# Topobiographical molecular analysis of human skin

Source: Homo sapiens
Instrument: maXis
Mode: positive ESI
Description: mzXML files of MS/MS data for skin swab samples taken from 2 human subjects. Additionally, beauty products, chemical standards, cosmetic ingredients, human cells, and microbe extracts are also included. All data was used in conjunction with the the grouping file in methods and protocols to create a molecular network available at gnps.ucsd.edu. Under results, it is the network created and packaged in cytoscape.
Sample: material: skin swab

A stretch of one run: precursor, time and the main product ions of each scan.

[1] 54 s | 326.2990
- 104.078  68
- 109.103  149
- 111.113  78
- 133.084  65
- 151.147  68
- 159.138  75
- 163.151  75
- 187.172  75
- 215.200  75
- 229.221  107
- 245.894  84
- 250.262  120
- 267.265  221
- 268.268  101
- 283.262  75
- 285.279  999
- 286.283  311
- 289.283  75
- 303.291  350
- 317.303  204
- 318.318  75
- 324.265  68

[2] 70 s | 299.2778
- 97.116  48
- 103.075  85
- 109.101  44
- 131.108  58
- 137.130  48
- 154.134  46
- 155.150  56
- 159.138  44
- 173.151  46
- 188.173  44
- 201.187  48
- 219.157  46
- 221.217  48
- 223.044  48
- 239.234  150
- 240.216  44
- 257.247  999
- 257.285  58
- 258.249  219
- 259.253  65
- 275.258  236
- 276.261  71

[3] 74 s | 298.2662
- 103.072  68
- 111.114  74
- 115.079  77
- 129.092  92
- 149.130  68
- 164.030  77
- 177.168  111
- 199.167  71
- 219.205  80
- 220.212  105
- 237.224  154
- 239.119  96
- 239.233  176
- 240.239  105
- 257.061  71
- 257.246  999
- 258.249  290
- 261.231  92
- 275.257  247
- 276.256  108
- 289.280  145
- 296.246  74

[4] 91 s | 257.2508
- 95.086  104
- 103.075  376
- 104.077  125
- 111.081  100
- 117.091  204
- 122.107  90
- 125.095  104
- 136.052  90
- 139.112  308
- 140.117  115
- 149.139  154
- 153.125  118
- 159.139  100
- 165.168  90
- 177.115  93
- 181.160  118
- 187.169  107
- 189.178  93
- 202.186  93
- 215.203  132
- 219.210  218
- 257.247  999

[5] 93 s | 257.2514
- 101.102  482
- 103.075  839
- 104.078  517
- 111.087  393
- 113.134  393
- 115.079  428
- 117.090  446
- 121.066  535
- 122.100  482
- 125.097  910
- 131.106  446
- 135.116  625
- 139.113  678
- 149.129  999
- 153.124  732
- 155.143  446
- 163.145  714
- 173.154  856
- 181.156  642
- 183.097  446
- 205.083  446
- 219.211  910

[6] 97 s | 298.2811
- 97.067  89
- 103.077  67
- 107.083  74
- 125.097  81
- 127.150  74
- 133.084  67
- 136.055  78
- 145.127  78
- 149.130  78
- 151.152  71
- 167.098  67
- 219.192  113
- 239.236  287
- 253.247  71
- 254.911  78
- 257.137  71
- 257.248  999
- 258.249  216
- 259.260  74
- 272.294  67
- 275.258  404
- 276.271  71

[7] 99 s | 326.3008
- 91.055  85
- 103.075  73
- 110.110  67
- 112.118  67
- 123.116  70
- 131.972  64
- 153.161  70
- 159.143  64
- 167.139  67
- 167.177  120
- 193.189  117
- 219.198  76
- 233.196  67
- 248.238  67
- 267.269  79
- 275.165  73
- 285.278  999
- 286.283  152
- 287.287  120
- 303.287  251
- 313.948  76
- 317.305  64

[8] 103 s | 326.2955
- 95.086  151
- 107.949  66
- 109.103  69
- 111.078  66
- 121.101  92
- 133.084  69
- 139.114  72
- 148.025  66
- 155.184  76
- 191.160  69
- 193.966  85
- 266.275  69
- 267.266  181
- 285.280  999
- 286.282  191
- 297.150  76
- 303.226  72
- 303.292  240
- 304.291  69
- 305.300  72
- 305.981  95
- 318.312  76

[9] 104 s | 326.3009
- 97.102  67
- 99.085  71
- 103.075  80
- 145.123  74
- 159.128  74
- 163.151  77
- 165.166  103
- 166.012  67
- 179.984  67
- 181.194  74
- 201.178  74
- 209.180  67
- 215.204  125
- 243.223  74
- 247.238  87
- 249.257  202
- 267.269  183
- 285.278  999
- 285.330  67
- 286.282  138
- 303.292  177
- 304.289  106

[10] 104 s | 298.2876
- 95.085  53
- 109.102  101
- 110.106  61
- 111.082  61
- 117.090  63
- 123.115  55
- 149.131  55
- 152.122  55
- 165.166  81
- 177.091  55
- 221.228  96
- 239.238  207
- 240.231  58
- 257.246  999
- 258.249  119
- 262.183  55
- 265.215  68
- 268.818  58
- 275.256  207
- 276.268  86
- 277.267  55
- 289.279  78

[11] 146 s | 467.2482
- 129.103  80
- 133.100  77
- 140.073  77
- 154.013  73
- 165.132  84
- 169.046  73
- 199.159  73
- 211.028  73
- 221.083  77
- 227.125  73
- 249.063  73
- 256.147  77
- 294.094  80
- 301.046  88
- 315.059  77
- 374.706  77
- 377.103  84
- 385.973  77
- 423.439  88
- 429.891  95
- 434.669  91
- 467.245  999

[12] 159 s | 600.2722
- 123.045  97
- 129.070  150
- 141.098  97
- 145.057  85
- 175.073  101
- 187.074  174
- 188.921  85
- 189.089  109
- 190.095  93
- 201.097  93
- 204.072  198
- 233.117  97
- 249.113  999
- 250.115  218
- 252.136  101
- 267.123  372
- 311.192  101
- 321.928  101
- 349.193  89
- 354.167  101
- 377.965  93
- 575.592  93

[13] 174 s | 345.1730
- 94.043  99
- 95.052  115
- 103.055  119
- 110.039  111
- 119.083  103
- 122.037  115
- 137.059  444
- 138.031  152
- 143.093  103
- 151.077  140
- 163.075  370
- 170.082  99
- 179.097  99
- 181.050  152
- 185.115  999
- 192.046  99
- 205.091  107
- 227.186  107
- 237.095  173
- 293.174  164
- 325.228  103
- 327.159  173

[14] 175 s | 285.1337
- 91.881  70
- 103.074  114
- 109.100  82
- 121.101  67
- 125.060  73
- 165.089  63
- 171.035  67
- 171.079  67
- 181.162  79
- 185.014  67
- 186.920  70
- 209.048  73
- 209.123  67
- 209.189  133
- 229.215  73
- 244.235  67
- 246.100  73
- 252.169  70
- 261.048  70
- 267.070  89
- 283.147  133
- 285.130  999

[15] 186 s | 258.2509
- 97.073  333
- 103.080  949
- 124.124  333
- 129.101  367
- 145.120  383
- 187.164  367
- 191.069  483
- 197.121  333
- 204.764  383
- 205.114  400
- 205.185  367
- 206.198  350
- 214.187  367
- 223.222  350
- 226.158  350
- 236.068  333
- 237.212  616
- 238.226  333
- 241.141  333
- 241.191  400
- 243.230  333
- 258.251  999

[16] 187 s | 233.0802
- 125.066  54
- 129.949  49
- 142.094  57
- 157.023  52
- 159.083  62
- 189.088  52
- 191.059  65
- 191.105  75
- 200.066  49
- 201.074  57
- 207.138  70
- 222.104  52
- 231.096  96
- 231.117  54
- 233.078  999

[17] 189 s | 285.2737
- 93.068  76
- 107.085  79
- 137.130  83
- 139.079  87
- 151.071  76
- 164.012  72
- 181.060  76
- 184.173  281
- 199.201  72
- 210.185  76
- 243.239  94
- 247.229  137
- 249.116  76
- 249.182  76
- 253.090  112
- 261.064  79
- 265.257  170
- 267.094  97
- 269.166  76
- 283.114  90
- 283.153  281
- 285.277  999

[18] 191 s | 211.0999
- 105.034  279
- 106.035  53
- 121.103  37
- 123.045  39
- 123.120  34
- 124.088  39
- 125.095  39
- 128.994  43
- 149.059  999
- 149.135  35
- 150.065  144
- 150.132  34
- 151.065  55
- 157.100  57
- 158.074  37
- 164.112  39
- 167.949  37
- 175.039  35
- 181.087  37
- 182.068  43
- 195.125  46
- 209.146  37

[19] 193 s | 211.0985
- 93.045  27
- 97.990  26
- 105.033  325
- 106.036  57
- 107.087  28
- 108.058  28
- 123.048  31
- 127.058  25
- 133.096  25
- 135.076  25
- 147.001  26
- 148.975  25
- 149.060  999
- 149.942  34
- 150.063  153
- 164.150  30
- 165.091  27
- 167.139  28
- 185.988  26
- 186.934  32
- 192.187  26
- 209.157  34

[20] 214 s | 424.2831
- 97.102  71
- 110.069  90
- 123.040  68
- 170.002  68
- 179.041  74
- 219.092  68
- 220.097  68
- 274.184  68
- 289.086  74
- 291.023  71
- 305.210  84
- 308.194  71
- 313.202  68
- 321.140  74
- 331.110  115
- 331.226  99
- 354.178  71
- 357.080  68
- 378.270  143
- 384.194  68
- 421.214  102
- 424.278  999

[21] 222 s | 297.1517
- 94.022  82
- 95.085  101
- 111.088  101
- 111.122  94
- 121.103  90
- 126.100  82
- 127.145  86
- 139.145  82
- 153.013  120
- 165.095  97
- 202.189  97
- 219.212  86
- 221.154  90
- 237.095  168
- 237.212  86
- 257.247  999
- 263.164  97
- 275.254  326
- 279.140  146
- 289.266  90
- 294.179  94
- 297.149  165

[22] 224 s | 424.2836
- 105.070  63
- 110.071  117
- 126.986  66
- 157.088  63
- 161.065  60
- 165.081  60
- 193.125  66
- 195.100  75
- 203.075  66
- 217.078  75
- 223.098  63
- 226.098  72
- 237.114  63
- 292.144  63
- 307.061  69
- 319.240  63
- 355.148  63
- 378.266  63
- 387.255  84
- 420.242  72
- 421.180  81
- 424.278  999

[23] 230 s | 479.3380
- 143.105  39
- 183.099  44
- 199.072  48
- 235.125  42
- 243.068  44
- 249.146  107
- 250.145  39
- 251.161  999
- 252.164  169
- 259.166  37
- 285.074  39
- 291.111  37
- 293.177  35
- 350.163  39
- 356.163  35
- 445.278  35
- 447.239  35
- 458.195  42
- 461.149  35
- 463.252  44
- 465.223  41
- 477.249  37

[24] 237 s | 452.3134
- 93.043  122
- 95.058  82
- 143.089  64
- 194.093  73
- 197.015  67
- 243.121  61
- 245.140  88
- 251.160  100
- 259.108  85
- 261.106  119
- 262.112  64
- 283.097  64
- 297.023  70
- 298.073  67
- 335.191  110
- 340.066  76
- 369.192  67
- 391.061  64
- 409.064  107
- 432.256  64
- 449.259  122
- 452.310  999

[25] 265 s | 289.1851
- 107.086  147
- 111.082  109
- 121.102  210
- 122.104  106
- 125.103  61
- 133.103  73
- 135.117  101
- 161.100  99
- 187.144  66
- 189.164  374
- 190.171  91
- 207.171  197
- 226.215  180
- 234.135  61
- 235.203  73
- 243.177  66
- 253.164  250
- 254.115  61
- 271.173  999
- 272.176  299
- 273.173  96
- 287.270  129

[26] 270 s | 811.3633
- 99.009  144
- 109.030  167
- 117.019  130
- 127.039  155
- 145.053  144
- 233.030  999
- 234.035  183
- 243.049  577
- 244.053  199
- 255.230  88
- 341.051  146
- 359.061  686
- 360.063  211
- 377.070  586
- 378.068  104
- 387.090  100
- 503.103  294
- 504.100  111
- 521.108  213
- 522.113  109
- 539.123  538
- 540.125  100

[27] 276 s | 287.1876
- 106.087  440
- 121.022  165
- 121.101  142
- 131.083  150
- 141.954  197
- 145.122  181
- 153.134  165
- 167.143  165
- 177.160  126
- 188.129  142
- 190.125  189
- 201.186  126
- 228.929  150
- 240.230  362
- 241.237  236
- 242.242  181
- 245.084  283
- 250.776  157
- 254.248  841
- 268.267  157
- 272.258  771
- 285.286  999

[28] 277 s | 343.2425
- 105.036  117
- 130.065  78
- 143.071  74
- 156.075  81
- 168.078  103
- 180.084  78
- 188.064  78
- 191.056  81
- 193.095  74
- 199.097  96
- 203.129  78
- 225.193  74
- 226.217  227
- 227.176  81
- 240.231  999
- 241.235  344
- 249.232  74
- 261.186  89
- 261.257  78
- 267.190  74
- 284.256  166
- 326.211  347

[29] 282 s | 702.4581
- 107.077  53
- 181.066  49
- 238.905  53
- 243.121  51
- 248.240  62
- 249.276  68
- 250.257  68
- 260.239  53
- 261.244  49
- 262.247  51
- 280.263  315
- 281.268  88
- 298.273  196
- 299.275  90
- 316.284  999
- 317.287  313
- 346.220  55
- 387.186  49
- 409.158  75
- 410.175  51
- 495.288  51
- 569.194  51

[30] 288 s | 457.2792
- 97.098  58
- 110.060  58
- 145.012  58
- 148.115  64
- 162.129  72
- 167.069  58
- 187.116  58
- 189.112  61
- 193.164  64
- 203.177  61
- 253.060  75
- 275.109  78
- 277.144  61
- 279.117  58
- 361.202  70
- 403.234  67
- 440.087  67
- 440.258  61
- 455.129  174
- 455.251  84
- 455.315  101
- 457.276  999

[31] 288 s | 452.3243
- 97.065  81
- 109.100  81
- 121.096  81
- 127.037  88
- 135.117  129
- 136.078  81
- 149.133  81
- 153.126  88
- 155.185  103
- 157.128  88
- 163.057  103
- 163.077  81
- 171.135  96
- 198.041  96
- 199.164  85
- 213.185  85
- 219.210  103
- 237.223  151
- 255.231  999
- 256.235  354
- 273.239  92
- 281.137  85

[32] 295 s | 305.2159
- 102.054  90
- 109.105  69
- 111.042  73
- 122.985  83
- 130.075  73
- 135.115  90
- 151.118  86
- 151.142  73
- 153.166  80
- 161.100  69
- 163.115  80
- 189.131  83
- 192.085  97
- 203.115  80
- 261.218  76
- 268.259  97
- 285.279  76
- 287.205  999
- 288.204  280
- 289.198  76
- 294.128  93
- 305.220  73

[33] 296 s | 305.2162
- 110.104  63
- 113.055  74
- 140.113  63
- 159.098  68
- 165.091  77
- 165.132  68
- 168.109  68
- 191.080  60
- 195.106  79
- 206.087  71
- 217.191  68
- 231.169  63
- 253.209  79
- 257.102  66
- 259.214  104
- 267.171  66
- 268.262  82
- 269.183  101
- 287.204  999
- 288.205  167
- 289.205  71
- 305.216  99

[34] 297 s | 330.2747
- 96.086  81
- 98.986  84
- 114.054  72
- 120.077  109
- 131.082  103
- 133.009  75
- 143.110  68
- 149.057  68
- 163.016  78
- 171.079  68
- 181.085  68
- 211.205  121
- 262.251  103
- 263.260  72
- 264.268  271
- 265.275  112
- 271.019  84
- 277.256  109
- 292.270  81
- 294.280  999
- 295.281  320
- 312.287  212

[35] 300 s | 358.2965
- 113.025  65
- 115.087  156
- 172.956  65
- 203.160  82
- 207.147  68
- 219.174  82
- 225.143  82
- 226.212  71
- 255.228  65
- 263.124  54
- 277.138  65
- 281.144  75
- 293.137  75
- 297.205  65
- 299.224  170
- 300.215  51
- 326.058  71
- 327.193  65
- 337.172  78
- 339.289  71
- 343.197  65
- 358.294  999

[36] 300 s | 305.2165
- 95.085  79
- 121.101  69
- 137.091  90
- 139.114  94
- 169.085  79
- 169.155  79
- 179.038  101
- 203.186  76
- 213.095  76
- 213.136  69
- 216.039  79
- 217.195  79
- 219.048  69
- 221.121  90
- 241.942  79
- 261.106  83
- 287.206  999
- 288.208  133
- 289.206  83
- 296.732  72
- 303.126  83
- 303.187  87

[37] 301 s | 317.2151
- 105.033  115
- 106.047  99
- 115.086  155
- 129.071  79
- 135.114  112
- 147.079  85
- 147.115  76
- 152.068  85
- 153.168  82
- 176.079  82
- 187.108  85
- 191.182  76
- 263.127  128
- 263.227  92
- 279.229  108
- 282.215  85
- 292.151  85
- 299.205  999
- 300.206  270
- 301.220  128
- 302.206  99
- 317.216  128

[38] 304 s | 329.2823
- 107.083  93
- 149.058  270
- 165.084  86
- 187.103  101
- 193.149  133
- 205.126  93
- 224.129  90
- 254.247  999
- 255.251  151
- 266.242  93
- 277.213  122
- 285.281  223
- 291.185  108
- 304.295  137
- 311.143  86
- 311.186  86
- 312.171  133
- 312.254  198
- 313.183  119
- 313.252  93
- 313.283  147
- 329.280  424

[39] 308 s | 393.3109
- 110.072  55
- 121.031  24
- 126.053  47
- 131.071  26
- 149.023  36
- 217.157  25
- 236.083  24
- 247.124  26
- 263.230  24
- 268.259  24
- 287.129  26
- 290.246  187
- 290.291  25
- 291.247  50
- 335.302  66
- 341.169  30
- 353.381  26
- 378.266  29
- 390.309  24
- 390.804  26
- 391.207  29
- 393.309  999

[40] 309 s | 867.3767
- 111.118  39
- 214.150  36
- 245.084  34
- 268.263  247
- 281.131  36
- 335.306  56
- 371.328  168
- 372.329  39
- 385.266  37
- 393.314  113
- 409.275  37
- 437.189  52
- 451.218  37
- 451.257  82
- 453.167  999
- 453.246  37
- 454.170  286
- 455.169  171
- 455.283  65
- 473.165  37
- 506.961  37
- 731.546  50

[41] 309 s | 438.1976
- 95.085  55
- 169.077  60
- 207.977  55
- 232.174  63
- 243.137  52
- 354.227  60
- 411.997  77
- 427.232  63
- 438.199  999

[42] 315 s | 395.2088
- 105.033  183
- 106.033  68
- 113.961  45
- 123.042  84
- 135.122  53
- 161.108  43
- 165.094  49
- 177.090  999
- 178.095  84
- 191.111  45
- 201.112  109
- 202.120  49
- 205.054  51
- 223.100  49
- 235.192  45
- 272.172  55
- 273.168  183
- 357.195  57
- 357.225  53
- 372.242  45
- 393.213  92
- 393.303  59

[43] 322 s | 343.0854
- 105.034  999
- 119.088  116
- 149.060  733
- 150.053  116
- 150.980  314
- 153.099  135
- 155.986  111
- 159.085  116
- 206.964  111
- 212.985  125
- 220.988  193
- 240.236  145
- 265.012  299
- 283.026  183
- 285.019  135
- 301.218  121
- 325.205  140
- 325.250  116
- 327.060  121
- 328.236  116
- 341.206  121
- 343.082  787

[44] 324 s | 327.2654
- 98.106  72
- 125.098  66
- 145.095  72
- 149.061  131
- 209.154  69
- 226.216  999
- 227.220  188
- 267.264  194
- 268.281  81
- 272.130  72
- 285.276  179
- 286.278  131
- 288.151  66
- 289.178  75
- 291.204  89
- 299.265  215
- 300.262  66
- 300.282  116
- 303.294  149
- 304.172  72
- 318.030  72
- 327.263  447

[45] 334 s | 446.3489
- 105.021  40
- 115.084  42
- 118.968  42
- 133.006  48
- 133.098  40
- 161.128  40
- 174.978  40
- 202.138  46
- 229.121  42
- 230.131  50
- 236.147  204
- 237.154  81
- 255.028  54
- 255.225  40
- 281.150  40
- 282.125  40
- 308.201  46
- 382.174  42
- 383.169  44
- 428.329  77
- 436.158  42
- 446.345  999

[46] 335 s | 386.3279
- 129.058  81
- 184.139  81
- 197.230  102
- 208.945  85
- 215.128  89
- 220.073  81
- 227.103  94
- 241.268  81
- 246.062  106
- 259.105  98
- 275.185  81
- 295.227  81
- 303.136  81
- 323.116  98
- 327.246  145
- 328.254  85
- 341.137  85
- 351.232  85
- 367.196  85
- 370.124  119
- 384.254  85
- 386.325  999

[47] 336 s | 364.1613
- 107.087  644
- 109.059  870
- 130.051  773
- 142.998  612
- 151.147  612
- 164.080  999
- 183.177  644
- 191.102  967
- 197.180  612
- 199.068  806
- 208.077  644
- 255.088  741
- 267.162  677
- 304.932  806
- 306.141  741
- 320.249  741
- 321.191  548
- 322.277  838
- 326.129  612
- 343.226  677
- 361.226  644
- 361.266  677

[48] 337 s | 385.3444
- 115.089  60
- 130.089  62
- 191.168  46
- 200.027  42
- 227.058  44
- 239.089  66
- 262.199  42
- 273.223  42
- 280.154  46
- 286.136  51
- 291.199  51
- 296.222  44
- 322.309  364
- 323.310  42
- 324.308  51
- 325.279  46
- 339.340  112
- 341.221  53
- 350.048  44
- 362.101  49
- 367.238  42
- 385.341  999

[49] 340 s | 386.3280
- 115.088  42
- 125.093  40
- 127.006  46
- 129.085  50
- 130.994  46
- 135.118  44
- 147.069  62
- 149.062  40
- 153.131  40
- 161.077  46
- 161.118  40
- 172.110  42
- 215.117  42
- 272.176  40
- 323.188  40
- 327.253  157
- 333.179  40
- 353.235  62
- 368.134  40
- 369.265  70
- 384.260  44
- 386.326  999

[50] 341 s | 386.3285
- 120.068  69
- 123.082  69
- 130.087  69
- 144.099  57
- 145.101  57
- 195.078  60
- 219.133  63
- 225.221  51
- 229.097  60
- 234.190  57
- 251.194  57
- 266.180  57
- 290.179  60
- 327.187  60
- 327.256  81
- 328.252  91
- 329.199  60
- 336.219  63
- 369.267  57
- 384.243  87
- 386.327  999

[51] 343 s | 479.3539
- 100.047  79
- 123.044  73
- 125.060  71
- 125.093  93
- 161.094  62
- 164.086  65
- 170.126  65
- 183.110  96
- 210.191  65
- 223.100  65
- 230.150  79
- 283.262  90
- 285.153  178
- 296.256  76
- 296.295  999
- 297.293  158
- 377.137  68
- 419.239  99
- 443.049  65
- 455.157  68
- 464.288  68
- 479.350  672

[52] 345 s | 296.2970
- 89.059  34
- 103.075  59
- 105.071  34
- 113.099  34
- 125.061  43
- 129.994  34
- 131.085  39
- 136.036  34
- 139.111  37
- 155.118  37
- 219.211  79
- 220.202  34
- 235.199  56
- 236.207  39
- 237.123  36
- 237.222  52
- 257.247  142
- 258.255  47
- 273.137  34
- 279.187  34
- 294.203  49
- 296.295  999

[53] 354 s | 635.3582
- 123.049  90
- 147.047  86
- 149.065  122
- 162.017  90
- 211.062  90
- 221.189  94
- 223.127  86
- 230.155  86
- 245.112  94
- 246.134  86
- 279.227  90
- 301.232  90
- 309.175  94
- 317.192  110
- 350.134  86
- 353.251  86
- 365.136  999
- 366.138  420
- 393.241  86
- 427.762  86
- 429.281  86
- 441.339  102

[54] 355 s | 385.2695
- 91.048  76
- 115.088  59
- 131.083  62
- 134.102  85
- 135.119  76
- 138.090  238
- 155.173  65
- 168.024  59
- 194.068  71
- 196.095  447
- 196.129  71
- 240.142  59
- 254.246  93
- 255.260  65
- 303.046  79
- 345.177  62
- 360.178  62
- 367.243  68
- 367.299  62
- 369.268  62
- 383.329  71
- 385.266  999

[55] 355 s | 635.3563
- 151.111  57
- 163.074  69
- 180.115  63
- 191.073  51
- 205.040  66
- 235.058  57
- 243.037  66
- 293.209  102
- 307.161  51
- 349.204  75
- 353.251  57
- 360.345  48
- 363.246  96
- 365.133  999
- 366.135  220
- 367.144  96
- 449.205  60
- 453.269  60
- 453.309  69
- 526.217  57
- 545.307  57
- 633.423  66

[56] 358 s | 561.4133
- 178.087  24
- 239.136  24
- 244.133  24
- 267.145  28
- 275.169  28
- 291.100  31
- 291.148  33
- 291.192  999
- 292.197  169
- 293.103  26
- 293.209  384
- 294.212  78
- 301.170  28
- 317.215  24
- 323.149  25
- 325.203  25
- 335.163  24
- 345.208  39
- 499.340  28
- 523.355  37
- 559.318  28
- 559.362  39

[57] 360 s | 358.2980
- 105.034  292
- 106.049  201
- 109.103  58
- 117.055  61
- 128.963  70
- 139.150  58
- 147.115  70
- 149.130  64
- 153.087  76
- 163.075  999
- 164.078  177
- 165.082  64
- 169.095  64
- 177.094  70
- 188.026  67
- 227.134  107
- 245.013  64
- 253.861  64
- 323.278  76
- 343.207  61
- 356.344  64
- 358.296  67

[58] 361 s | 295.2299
- 95.087  154
- 97.063  154
- 111.079  150
- 121.103  218
- 135.116  218
- 139.079  173
- 143.087  131
- 147.119  113
- 157.088  109
- 159.113  158
- 161.132  128
- 179.143  999
- 180.147  150
- 199.143  113
- 223.173  131
- 241.195  128
- 243.213  120
- 259.205  128
- 261.213  120
- 277.215  575
- 293.209  511
- 295.229  364

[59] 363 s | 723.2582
- 105.035  45
- 161.100  42
- 178.034  43
- 179.001  45
- 197.015  47
- 198.007  45
- 215.015  43
- 245.072  51
- 266.158  43
- 279.297  42
- 297.146  42
- 365.137  155
- 377.250  43
- 381.111  999
- 382.110  302
- 383.111  181
- 385.227  68
- 413.293  45
- 418.186  43
- 435.055  42
- 548.739  43
- 721.463  43

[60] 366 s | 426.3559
- 96.047  56
- 102.973  62
- 111.976  53
- 113.058  53
- 114.935  59
- 125.991  62
- 155.110  65
- 181.125  73
- 185.047  62
- 193.100  56
- 213.164  56
- 257.108  56
- 280.111  59
- 308.263  65
- 322.311  101
- 323.309  70
- 356.216  62
- 364.280  65
- 366.130  93
- 367.283  104
- 400.118  56
- 426.359  999

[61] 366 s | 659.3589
- 99.041  33
- 123.067  31
- 157.083  39
- 163.076  59
- 164.076  41
- 177.115  47
- 198.018  36
- 237.068  31
- 249.084  33
- 316.019  33
- 317.207  200
- 364.322  38
- 365.135  999
- 366.077  33
- 366.139  226
- 368.138  33
- 453.306  33
- 461.360  46
- 486.315  34
- 498.185  38
- 503.185  34
- 516.206  33

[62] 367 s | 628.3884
- 105.034  251
- 106.036  47
- 132.992  47
- 139.011  43
- 163.075  999
- 164.077  161
- 182.041  45
- 209.106  41
- 248.141  41
- 268.107  41
- 286.235  73
- 287.200  51
- 288.134  45
- 309.280  51
- 318.196  41
- 338.158  43
- 342.263  110
- 387.744  49
- 455.238  45
- 524.273  43
- 542.279  41
- 613.400  73

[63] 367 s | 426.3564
- 101.957  83
- 125.995  72
- 139.976  65
- 143.108  76
- 159.078  69
- 159.113  69
- 169.088  100
- 169.121  83
- 179.147  90
- 181.119  72
- 197.018  86
- 201.136  69
- 212.008  83
- 253.145  72
- 295.156  69
- 305.085  83
- 305.289  90
- 315.185  114
- 322.307  107
- 323.302  72
- 424.331  72
- 426.358  999
